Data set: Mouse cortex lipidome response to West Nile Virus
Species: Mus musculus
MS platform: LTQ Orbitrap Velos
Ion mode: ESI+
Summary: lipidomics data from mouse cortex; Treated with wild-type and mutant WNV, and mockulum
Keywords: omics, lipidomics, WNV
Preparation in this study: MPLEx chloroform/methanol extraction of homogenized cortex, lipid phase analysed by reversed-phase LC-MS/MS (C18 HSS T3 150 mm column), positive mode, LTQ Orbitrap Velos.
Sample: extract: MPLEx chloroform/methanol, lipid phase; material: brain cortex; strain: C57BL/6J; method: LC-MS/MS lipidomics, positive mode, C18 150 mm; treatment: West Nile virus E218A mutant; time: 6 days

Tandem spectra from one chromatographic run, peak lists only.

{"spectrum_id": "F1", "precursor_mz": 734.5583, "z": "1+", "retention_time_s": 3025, "mz": [183.9829, 734.5475, 716.5793, 649.5680, 541.2379, 517.6268, 525.6616, 185.0428, 712.8997, 456.9278, 675.3116, 690.4991, 307.3362], "relInt": [999, 198, 129, 121, 114, 87, 87, 85, 68, 58, 51, 34, 28]}

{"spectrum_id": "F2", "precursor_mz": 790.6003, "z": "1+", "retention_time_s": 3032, "mz": [184.0729, 341.3050, 692.5522, 649.5186, 605.5393, 370.2723, 292.2997, 186.0728, 131.0845, 574.7502, 659.9257, 493.7823, 772.2628, 290.1961, 221.8438, 190.0941, 226.0161, 139.8602], "relInt": [999, 253, 227, 170, 150, 115, 90, 79, 72, 70, 68, 63, 61, 57, 57, 55, 55, 53]}

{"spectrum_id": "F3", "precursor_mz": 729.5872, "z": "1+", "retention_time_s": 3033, "mz": [729.5834, 184.0645, 711.7507, 670.6385, 643.2466, 626.3754, 649.5505, 684.4604, 447.3182], "relInt": [999, 518, 130, 86, 63, 44, 38, 26, 25]}

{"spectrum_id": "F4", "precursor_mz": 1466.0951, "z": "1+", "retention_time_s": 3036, "mz": [733.6237, 732.6779, 734.5933, 747.6238, 746.6241, 916.6945, 915.6826, 748.6639, 1406.0829, 1407.1385], "relInt": [999, 793, 231, 140, 121, 69, 47, 35, 31, 24]}

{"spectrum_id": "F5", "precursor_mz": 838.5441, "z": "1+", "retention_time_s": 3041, "mz": [653.5553, 652.6239, 697.6000, 651.6437, 740.6133, 654.1826], "relInt": [999, 186, 124, 86, 67, 52]}

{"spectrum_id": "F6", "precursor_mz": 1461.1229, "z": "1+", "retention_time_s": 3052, "mz": [915.6461, 732.5392, 729.6282, 746.5427, 730.5182, 835.8499, 711.6202, 916.2546, 743.7227, 912.8438, 897.5271, 856.7987], "relInt": [999, 953, 580, 93, 46, 45, 43, 38, 31, 28, 27, 21]}

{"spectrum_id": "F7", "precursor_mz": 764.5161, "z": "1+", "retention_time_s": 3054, "mz": [623.5726, 746.6882, 756.1978, 369.9417, 666.4971, 471.3755, 577.6914, 462.2995, 720.6703, 516.5593, 604.4503], "relInt": [999, 91, 70, 58, 52, 50, 47, 41, 39, 21, 21]}

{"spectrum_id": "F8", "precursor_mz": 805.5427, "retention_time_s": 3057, "mz": [586.1968, 478.3373, 566.4630, 481.6683, 451.8598, 550.0117, 553.0007, 746.1924, 356.8561], "relInt": [999, 486, 420, 405, 272, 220, 152, 132, 67]}

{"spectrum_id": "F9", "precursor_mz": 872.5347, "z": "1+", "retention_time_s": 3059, "mz": [222.0133, 673.5150, 120.9659, 651.5334, 124.0366], "relInt": [999, 216, 190, 95, 71]}

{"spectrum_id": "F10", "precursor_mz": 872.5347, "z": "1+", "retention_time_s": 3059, "mz": [771.5889, 673.6012, 221.9341, 651.6423, 785.6807, 689.6228, 546.5059, 531.7753, 840.7131, 443.3606, 674.7252], "relInt": [999, 903, 680, 155, 69, 38, 25, 24, 23, 23, 23]}

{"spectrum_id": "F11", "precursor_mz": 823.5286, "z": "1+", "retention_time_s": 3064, "mz": [195.0024, 196.0059, 197.0066, 176.9919, 651.5199, 95.0852, 342.3076, 184.0730, 91.0541, 341.3045, 343.3107], "relInt": [999, 147, 108, 68, 47, 38, 29, 29, 24, 23, 22]}

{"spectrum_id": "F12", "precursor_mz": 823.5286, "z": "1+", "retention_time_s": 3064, "mz": [651.6866, 650.7001, 649.5667, 629.8029, 791.4822, 194.9319], "relInt": [999, 227, 215, 60, 39, 29]}

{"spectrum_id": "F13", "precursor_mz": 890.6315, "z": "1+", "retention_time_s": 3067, "mz": [707.3989, 184.0727, 597.4824, 469.1685, 471.3187, 493.8483, 313.1506, 395.1380, 335.1909, 775.5303, 186.1509, 832.3845, 216.2157, 286.1381, 262.0409, 668.5963, 626.7561, 772.5628, 165.8186, 189.1744], "relInt": [999, 210, 105, 101, 64, 63, 63, 62, 59, 58, 58, 58, 56, 55, 55, 54, 54, 54, 54, 50]}

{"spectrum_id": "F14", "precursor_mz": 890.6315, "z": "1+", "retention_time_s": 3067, "mz": [707.5072, 831.4338, 706.8287, 792.5929, 705.6742, 241.1367, 871.5820, 810.6254, 873.0029, 755.6370, 439.3879, 751.1333, 830.3601, 749.2542, 881.0071, 651.7020, 467.4409, 773.0480, 634.4077], "relInt": [999, 742, 89, 59, 55, 47, 45, 43, 35, 34, 34, 32, 31, 29, 26, 24, 22, 21, 20]}

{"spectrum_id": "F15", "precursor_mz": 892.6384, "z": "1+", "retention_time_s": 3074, "mz": [834.5913, 709.4561, 707.5355, 833.8557, 805.5775, 564.3248, 832.8463, 874.7777, 708.5771, 836.6556, 723.9822, 599.5296, 627.6484, 472.4604, 285.0198, 607.8996, 710.5453, 382.1953, 762.7373, 860.7438, 385.1562, 816.6537], "relInt": [999, 611, 215, 178, 175, 167, 120, 112, 100, 80, 74, 72, 66, 61, 60, 60, 60, 58, 55, 54, 51, 50]}

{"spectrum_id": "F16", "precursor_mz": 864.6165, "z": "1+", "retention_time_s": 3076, "mz": [847.3051, 849.5211, 723.4946, 540.3361, 780.6295, 517.3749, 343.7712, 766.7773, 805.5719, 645.5757, 273.1022, 535.5924, 380.0524, 378.9843], "relInt": [999, 735, 733, 649, 525, 374, 309, 248, 227, 221, 216, 210, 148, 130]}

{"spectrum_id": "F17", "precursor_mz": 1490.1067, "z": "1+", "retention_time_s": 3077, "mz": [758.5981, 732.5776, 772.6166, 746.6318, 1431.1077, 915.6071, 941.6652, 783.6658], "relInt": [999, 863, 144, 115, 59, 58, 51, 22]}

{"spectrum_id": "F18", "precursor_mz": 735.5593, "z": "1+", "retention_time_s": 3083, "mz": [184.0729, 185.0766, 186.0772, 124.9996, 187.0806], "relInt": [999, 314, 231, 34, 25]}

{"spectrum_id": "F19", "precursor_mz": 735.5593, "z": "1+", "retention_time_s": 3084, "mz": [184.0344, 185.0639, 186.0228, 497.4688, 495.3535, 168.0015, 716.6355], "relInt": [999, 313, 173, 54, 35, 35, 27]}

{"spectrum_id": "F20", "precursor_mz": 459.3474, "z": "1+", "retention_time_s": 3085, "mz": [442.3800, 206.0777, 389.0356, 376.2381, 443.2374, 153.0985, 266.2476, 169.1434, 170.1469, 278.0156, 320.3606], "relInt": [999, 381, 325, 235, 128, 120, 116, 98, 81, 56, 52]}

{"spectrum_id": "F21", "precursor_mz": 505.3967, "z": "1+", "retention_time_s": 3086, "mz": [446.3094, 321.2537, 447.3911, 342.3739, 135.1010, 159.0446, 136.1764], "relInt": [999, 799, 664, 660, 485, 428, 170]}

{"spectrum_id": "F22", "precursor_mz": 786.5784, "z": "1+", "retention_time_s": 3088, "mz": [184.0728, 186.0772, 185.0766, 187.0806, 124.9996], "relInt": [999, 430, 370, 75, 30]}

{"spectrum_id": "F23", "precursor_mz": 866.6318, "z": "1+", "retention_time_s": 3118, "mz": [683.4504, 482.3835, 184.1395, 807.5353, 849.6935, 384.3742, 556.3510, 368.3878, 808.5049, 242.2945, 739.3802, 650.4155, 684.1000, 271.0186], "relInt": [999, 923, 458, 453, 432, 197, 194, 153, 135, 135, 114, 90, 86, 40]}

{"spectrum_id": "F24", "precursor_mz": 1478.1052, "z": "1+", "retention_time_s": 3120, "mz": [720.6398, 758.6981, 772.6497, 1252.9263, 734.6514, 721.2797, 759.4549, 815.8668, 861.9493, 723.0059, 993.6432, 639.0443, 1440.9175, 1354.2253, 304.8499], "relInt": [999, 776, 178, 175, 173, 99, 96, 75, 65, 36, 31, 31, 31, 22, 21]}

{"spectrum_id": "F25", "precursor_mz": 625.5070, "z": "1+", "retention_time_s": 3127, "mz": [314.2682, 313.2709, 315.2798, 240.2550, 239.1814, 169.0932, 171.0640, 145.1288, 368.2652, 183.0802, 201.1347, 173.0917, 211.1229, 157.0353, 143.1336, 172.0847, 185.1296, 141.0965, 213.1253, 187.0934, 131.0952, 199.1051], "relInt": [999, 659, 485, 192, 189, 155, 145, 141, 141, 140, 134, 127, 126, 123, 123, 117, 112, 112, 110, 110, 107, 107]}

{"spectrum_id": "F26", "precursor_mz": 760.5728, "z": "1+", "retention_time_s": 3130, "mz": [184.0802, 185.0288, 503.4085, 186.1294, 368.1874, 636.7159, 403.2924, 429.7701], "relInt": [999, 382, 158, 115, 50, 45, 37, 28]}

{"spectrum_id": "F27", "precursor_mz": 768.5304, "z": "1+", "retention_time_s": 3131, "mz": [627.7107, 625.6026, 599.4926, 626.6495, 725.5781, 670.4955, 624.3234, 455.6860, 355.2011, 316.3444, 712.6167, 483.3040, 525.0170], "relInt": [999, 588, 401, 294, 168, 157, 138, 128, 100, 75, 58, 42, 40]}

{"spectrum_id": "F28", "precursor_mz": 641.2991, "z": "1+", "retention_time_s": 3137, "mz": [624.2250, 267.1982, 339.9940, 249.2584, 283.2382], "relInt": [999, 529, 178, 24, 23]}

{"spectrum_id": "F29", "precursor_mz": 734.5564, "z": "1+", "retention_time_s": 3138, "mz": [184.0292, 690.5967, 371.3290, 184.9567, 489.9704, 350.2197, 332.6827], "relInt": [999, 405, 391, 370, 171, 140, 112]}

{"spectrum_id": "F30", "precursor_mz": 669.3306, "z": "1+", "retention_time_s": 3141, "mz": [651.3616, 283.3532, 571.7128, 624.8687, 528.4998, 508.4719, 532.6437, 227.1957, 632.8818, 652.3594, 458.7824, 585.6907, 296.1991, 524.7700, 340.1094, 438.7863, 592.8001, 235.0561, 199.2331, 171.1355, 468.3748, 243.1191], "relInt": [999, 813, 583, 436, 384, 321, 309, 295, 293, 293, 265, 253, 233, 228, 196, 195, 193, 169, 153, 141, 141, 126]}

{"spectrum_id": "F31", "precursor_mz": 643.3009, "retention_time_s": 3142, "mz": [626.3051, 625.6317, 339.9990, 569.6710, 284.1586, 550.5331, 400.8372, 422.9891, 341.8665, 356.2985, 403.0626, 283.3208, 251.2822, 458.3684], "relInt": [999, 465, 277, 221, 221, 205, 91, 90, 75, 70, 69, 50, 49, 38]}

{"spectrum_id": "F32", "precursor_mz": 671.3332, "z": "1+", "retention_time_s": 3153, "mz": [608.7757, 607.8321, 654.5423, 527.3281, 644.7922, 484.5800, 369.2404, 653.6614, 616.2099, 445.7753, 311.8994, 598.2073, 273.7514, 471.7790], "relInt": [999, 955, 877, 688, 511, 478, 469, 460, 419, 206, 204, 202, 199, 123]}

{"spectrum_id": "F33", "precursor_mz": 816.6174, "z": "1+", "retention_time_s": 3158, "mz": [675.5596, 631.6389, 773.5566, 816.6166, 724.6113, 798.7041, 588.3106, 673.5719, 718.4048, 758.6727, 760.5115, 728.4735, 377.1948, 757.4465, 755.6870, 629.6712, 672.6196, 693.5479, 772.5626, 603.5602, 389.3713, 426.4110], "relInt": [999, 313, 275, 209, 204, 187, 139, 120, 102, 100, 95, 83, 64, 56, 56, 53, 51, 49, 49, 48, 48, 47]}

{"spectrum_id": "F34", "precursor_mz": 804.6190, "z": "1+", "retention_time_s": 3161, "mz": [621.4834, 184.0728, 146.9814, 599.5001, 745.4777, 649.4951, 313.2724, 185.0762, 500.8771, 598.0175, 342.8604, 520.3785, 450.1566, 557.5022, 258.2200, 166.7915, 490.4486, 248.9878, 395.4021, 582.2039], "relInt": [999, 756, 444, 106, 104, 71, 58, 55, 49, 46, 46, 45, 44, 42, 42, 41, 41, 40, 40, 37]}

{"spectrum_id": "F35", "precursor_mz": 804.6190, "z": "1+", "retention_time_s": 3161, "mz": [745.6556, 184.0981, 663.3430, 689.4863, 635.5049, 786.7130, 522.3134, 512.7930, 550.4421], "relInt": [999, 86, 82, 75, 61, 57, 55, 51, 33]}

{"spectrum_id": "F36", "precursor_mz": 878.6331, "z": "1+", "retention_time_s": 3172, "mz": [822.3315, 651.5818, 865.0334, 253.0153, 614.4560, 764.1079, 860.8457, 516.4916, 280.1125, 585.5765, 507.1052, 505.3050, 859.9974, 728.2932, 683.2997, 484.0927, 620.5116, 612.8463], "relInt": [999, 284, 239, 203, 180, 155, 149, 117, 105, 100, 97, 86, 72, 66, 54, 45, 40, 32]}

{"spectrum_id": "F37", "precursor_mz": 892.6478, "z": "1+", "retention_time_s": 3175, "mz": [709.4145, 184.0714, 710.4142, 763.9649, 407.8790, 401.1681, 552.0834, 325.2203, 780.1445, 238.1274, 239.1965, 424.2775], "relInt": [999, 140, 137, 70, 68, 66, 64, 64, 62, 61, 52, 50]}

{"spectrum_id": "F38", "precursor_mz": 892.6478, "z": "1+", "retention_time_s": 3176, "mz": [709.5690, 833.4717, 769.4808, 707.7144, 832.4078, 873.7537, 794.7070, 808.3079, 466.2660, 648.8224, 298.0190, 285.1763, 524.8708, 750.9869, 780.3650, 627.7372, 447.1729, 291.2990, 863.1227, 757.9301, 583.9916, 816.1653], "relInt": [999, 519, 292, 276, 178, 154, 140, 109, 101, 90, 76, 73, 68, 65, 64, 62, 49, 45, 45, 35, 33, 33]}

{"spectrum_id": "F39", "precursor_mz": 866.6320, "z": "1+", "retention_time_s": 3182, "mz": [725.5502, 829.9515, 768.8578, 810.2087, 848.6262, 528.4193, 743.8118, 387.2800, 796.5286, 806.5443, 573.2942, 680.6089, 453.3808, 694.4429, 523.9378, 681.7817, 737.5286, 807.8052, 430.2874, 521.2898, 260.1492, 726.6801], "relInt": [999, 302, 266, 265, 265, 203, 175, 151, 149, 141, 132, 121, 113, 108, 97, 94, 93, 87, 75, 71, 70, 67]}

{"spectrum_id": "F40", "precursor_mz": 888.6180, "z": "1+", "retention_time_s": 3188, "mz": [283.0183, 623.4981, 146.9816, 606.5506, 284.0215, 184.0738, 601.5171, 747.4888, 806.5757, 95.0857, 121.1014, 628.5363, 646.5649, 234.1569, 186.0792, 109.1020, 436.4078, 655.0856, 475.3768, 318.6881, 145.0973, 471.3923], "relInt": [999, 280, 250, 200, 180, 114, 103, 95, 66, 46, 40, 36, 35, 35, 33, 33, 33, 32, 31, 31, 31, 30]}

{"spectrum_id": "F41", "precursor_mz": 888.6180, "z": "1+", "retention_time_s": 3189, "mz": [282.9736, 806.6224, 628.6807, 829.5122, 606.5088, 870.6530, 283.9954, 872.7915, 703.5465, 564.3408, 790.6039, 705.3174, 262.0471, 871.7688, 617.4810, 579.7605, 828.4453, 305.0163, 801.5203, 308.2296, 856.2609, 772.7444], "relInt": [999, 559, 542, 407, 243, 228, 221, 191, 183, 139, 109, 109, 98, 95, 91, 87, 82, 80, 80, 76, 72, 70]}

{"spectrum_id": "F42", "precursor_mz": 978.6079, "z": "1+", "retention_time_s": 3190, "mz": [847.7849, 960.7054, 920.6569, 692.3662, 329.0012, 577.6077, 879.5701, 369.3666, 349.1268, 633.5256, 641.4600, 357.1070, 372.0586, 678.5207, 352.1943, 627.5696, 901.7965, 793.8640, 711.4705, 854.9664, 898.7266, 255.9915], "relInt": [999, 781, 718, 679, 635, 582, 530, 498, 483, 479, 475, 474, 467, 462, 452, 416, 393, 386, 361, 354, 339, 314]}

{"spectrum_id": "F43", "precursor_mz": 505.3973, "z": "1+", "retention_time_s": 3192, "mz": [505.4041, 491.9608, 219.0667, 407.3050, 487.3403, 315.2739, 223.2407], "relInt": [999, 265, 139, 98, 96, 71, 49]}

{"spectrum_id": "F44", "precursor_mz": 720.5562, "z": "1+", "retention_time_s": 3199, "mz": [184.0197, 579.5151, 185.0251, 541.4075, 186.0556, 523.5253, 285.3051, 313.3178, 577.5378, 703.5905], "relInt": [999, 393, 176, 161, 86, 85, 58, 43, 33, 25]}

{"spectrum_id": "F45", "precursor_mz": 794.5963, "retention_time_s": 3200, "mz": [183.9957, 653.5556, 735.4894, 184.9832, 614.6429, 185.9704, 611.5877, 632.6539, 403.2995, 776.6626, 392.2845], "relInt": [999, 325, 299, 231, 98, 93, 53, 39, 34, 22, 20]}

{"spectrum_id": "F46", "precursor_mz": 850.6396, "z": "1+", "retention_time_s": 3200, "mz": [651.6589, 665.6634, 627.7155, 752.6526, 747.1121, 225.0316, 808.5468, 833.7867, 384.4378, 612.4636, 596.3489, 619.3599, 794.8015, 495.6575, 382.1006, 833.0144, 625.9570, 727.2810, 184.0635, 646.6267, 583.4296, 582.3422], "relInt": [999, 858, 847, 506, 421, 400, 384, 383, 355, 329, 311, 304, 229, 229, 224, 203, 183, 177, 174, 153, 145, 134]}

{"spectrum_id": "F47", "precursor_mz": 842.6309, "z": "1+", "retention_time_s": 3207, "mz": [657.5751, 656.7312, 701.6201, 655.6884, 784.7231, 783.5421, 834.0990, 825.9391, 755.6029], "relInt": [999, 218, 160, 120, 47, 29, 23, 22, 21]}

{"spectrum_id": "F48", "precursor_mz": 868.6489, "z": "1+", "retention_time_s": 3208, "mz": [727.6290, 809.6398, 850.9309, 577.7556, 810.5853, 788.6326, 685.6025, 812.3883, 661.8136, 770.6982, 853.2821, 726.5145, 698.6312, 808.7659, 426.5219, 860.3657, 607.6119, 584.0839, 539.4526, 806.0778, 578.5078, 489.4233], "relInt": [999, 681, 520, 368, 286, 270, 261, 248, 243, 180, 164, 163, 150, 138, 135, 132, 129, 129, 117, 110, 104, 95]}

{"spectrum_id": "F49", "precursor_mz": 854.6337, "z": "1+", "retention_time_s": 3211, "mz": [836.6938, 837.6057, 577.6942, 627.7670, 602.3337, 588.3787, 810.6129, 630.3630, 671.5889, 796.7999, 470.3191, 247.0060, 477.9595, 756.8409, 450.4756, 389.8111, 682.6993], "relInt": [999, 608, 386, 372, 326, 289, 287, 239, 203, 174, 163, 160, 112, 111, 108, 95, 38]}

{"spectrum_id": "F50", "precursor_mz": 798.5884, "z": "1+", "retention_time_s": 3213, "mz": [183.9964, 184.9722, 185.9737], "relInt": [999, 286, 100]}

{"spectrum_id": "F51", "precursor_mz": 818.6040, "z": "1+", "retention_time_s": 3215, "mz": [183.9812, 759.5164, 635.6002, 677.6044, 720.5352, 818.5961, 760.5011, 607.3627, 800.8145, 508.4453], "relInt": [999, 897, 178, 83, 40, 33, 26, 24, 22, 21]}

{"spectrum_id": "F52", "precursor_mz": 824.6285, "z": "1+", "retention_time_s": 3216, "mz": [806.8082, 637.3815, 765.4481, 662.6942, 705.4528, 766.6748, 788.6600, 683.3802, 726.7252, 794.6007, 644.6899, 182.8591, 639.6051, 523.5793, 626.7092, 412.0696, 197.1043, 296.2651, 790.1185, 307.1104, 696.8743], "relInt": [999, 887, 587, 527, 483, 453, 336, 316, 241, 211, 178, 175, 147, 89, 88, 81, 81, 59, 56, 53, 45]}

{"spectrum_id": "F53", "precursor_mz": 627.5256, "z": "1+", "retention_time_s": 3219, "mz": [341.2710, 340.2812, 339.2650, 269.1674, 203.0700, 343.2240, 395.3516], "relInt": [999, 290, 168, 60, 37, 23, 21]}

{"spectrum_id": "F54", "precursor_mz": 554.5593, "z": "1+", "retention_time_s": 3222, "mz": [537.0995, 536.4800, 368.7600, 483.3354, 510.5762, 461.1864, 481.4563, 213.1492, 499.1815, 345.1978, 294.2890, 398.8644], "relInt": [999, 702, 663, 560, 520, 493, 429, 425, 403, 236, 139, 128]}

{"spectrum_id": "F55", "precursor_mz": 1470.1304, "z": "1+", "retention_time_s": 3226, "mz": [735.5962, 734.7787, 736.5182, 749.6232, 748.6797, 918.6720, 750.5886, 917.6781, 1410.1080, 737.5868, 1411.1119, 919.6636], "relInt": [999, 835, 292, 141, 117, 66, 46, 38, 37, 34, 24, 23]}

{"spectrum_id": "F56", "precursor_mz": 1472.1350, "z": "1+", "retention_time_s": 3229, "mz": [184.0730, 185.0767, 186.0773, 124.9996], "relInt": [999, 214, 117, 46]}

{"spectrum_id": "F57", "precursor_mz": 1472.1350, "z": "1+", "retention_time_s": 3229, "mz": [736.7084, 737.6144, 735.7191, 734.6447, 738.7145, 1403.1783, 750.7759, 1130.8759, 749.6487, 751.7700, 919.7151, 752.6110, 1169.1500, 1354.5325, 1026.8904, 1356.6774, 1018.3759, 879.7058, 1333.5404, 520.7981, 1389.2405, 775.2905], "relInt": [999, 651, 587, 254, 250, 190, 141, 110, 101, 92, 91, 87, 86, 70, 56, 54, 45, 42, 40, 33, 32, 32]}

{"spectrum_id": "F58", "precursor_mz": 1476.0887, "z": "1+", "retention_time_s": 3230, "mz": [734.6724, 742.5440, 1409.9276, 738.7346, 737.6962, 739.7637, 740.5861, 925.6483, 1417.2072, 748.6021, 917.6582, 866.8014, 844.3505, 1416.4337, 1373.8326, 809.8431, 750.7542, 926.4147, 756.6626, 478.3863, 1208.7395, 899.7335], "relInt": [999, 804, 290, 173, 146, 144, 112, 95, 81, 75, 74, 66, 58, 50, 45, 44, 38, 32, 32, 30, 28, 27]}

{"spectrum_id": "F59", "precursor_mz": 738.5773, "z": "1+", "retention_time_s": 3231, "mz": [184.0730, 186.0774, 185.0767, 187.0807, 124.9996], "relInt": [999, 431, 416, 88, 29]}

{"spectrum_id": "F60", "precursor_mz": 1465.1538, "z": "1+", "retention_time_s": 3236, "mz": [917.8232, 734.5734, 731.8491, 748.5693, 919.1154, 425.0363, 1154.4878, 1106.8207, 1179.8314, 1383.6605, 1456.5021, 1161.0607, 875.0946, 1373.2363, 999.3927, 1399.5981, 1189.6527, 1254.7678, 867.4810, 1222.2673, 1084.9956, 1426.0966], "relInt": [999, 686, 426, 275, 193, 154, 112, 89, 81, 70, 62, 50, 48, 46, 45, 45, 43, 42, 42, 39, 38, 35]}
